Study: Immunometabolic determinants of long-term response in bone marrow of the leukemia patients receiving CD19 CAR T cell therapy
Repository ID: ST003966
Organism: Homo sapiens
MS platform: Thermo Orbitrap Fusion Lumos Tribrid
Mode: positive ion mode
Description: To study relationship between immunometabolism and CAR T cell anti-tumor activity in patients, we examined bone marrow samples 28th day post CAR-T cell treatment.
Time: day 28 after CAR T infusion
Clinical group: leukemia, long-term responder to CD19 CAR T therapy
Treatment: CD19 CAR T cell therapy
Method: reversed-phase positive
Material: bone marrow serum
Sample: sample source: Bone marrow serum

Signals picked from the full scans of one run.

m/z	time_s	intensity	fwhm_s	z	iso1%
952.818	56	2.9e6	5	-	-
827.841	56	2.5e6	4	1	32
665.861	56	2.0e6	4	-	-
623.879	56	2.0e6	4	2	39
628.859	56	1.9e6	4	-	-
733.848	56	1.9e6	4	-	-
696.846	56	1.9e6	4	-	-
801.835	56	1.9e6	4	-	-
589.885	56	1.4e6	3	1	55
1099.787	56	1.3e6	5	-	-
1073.784	56	1.2e6	3	-	-
760.354	56	1.1e6	3	2	64
1039.789	56	1.1e6	3	-	-
597.873	56	1.1e6	4	-	-
862.336	56	1.0e6	4	2	95
692.367	56	9.8e5	5	2	126
968.794	56	9.4e5	4	-	-
998.310	56	7.8e5	3	-	-
757.850	56	7.7e5	2	-	-
1108.779	56	7.2e5	3	-	-
725.860	56	3.0e6	4	1	36
895.828	56	2.4e6	4	1	22
861.834	56	2.2e6	4	1	44
869.822	56	1.9e6	4	1	37
699.854	56	1.9e6	4	2	45
767.841	56	1.8e6	4	-	-
963.815	56	1.8e6	4	-	-
835.829	56	1.7e6	4	1	36
937.809	56	1.7e6	4	-	-
1020.806	56	1.5e6	6	1	47
1031.801	56	1.4e6	4	-	-
971.803	56	1.2e6	5	1	63
930.323	56	1.1e6	3	2	83
658.374	56	9.4e5	3	2	94
794.349	56	9.3e5	4	2	125
741.835	56	8.6e5	3	1	52
1032.304	56	7.7e5	2	-	-
472.902	56	7.3e5	5	-	-
775.828	56	7.0e5	5	-	-
929.822	57	2.8e6	4	1	33
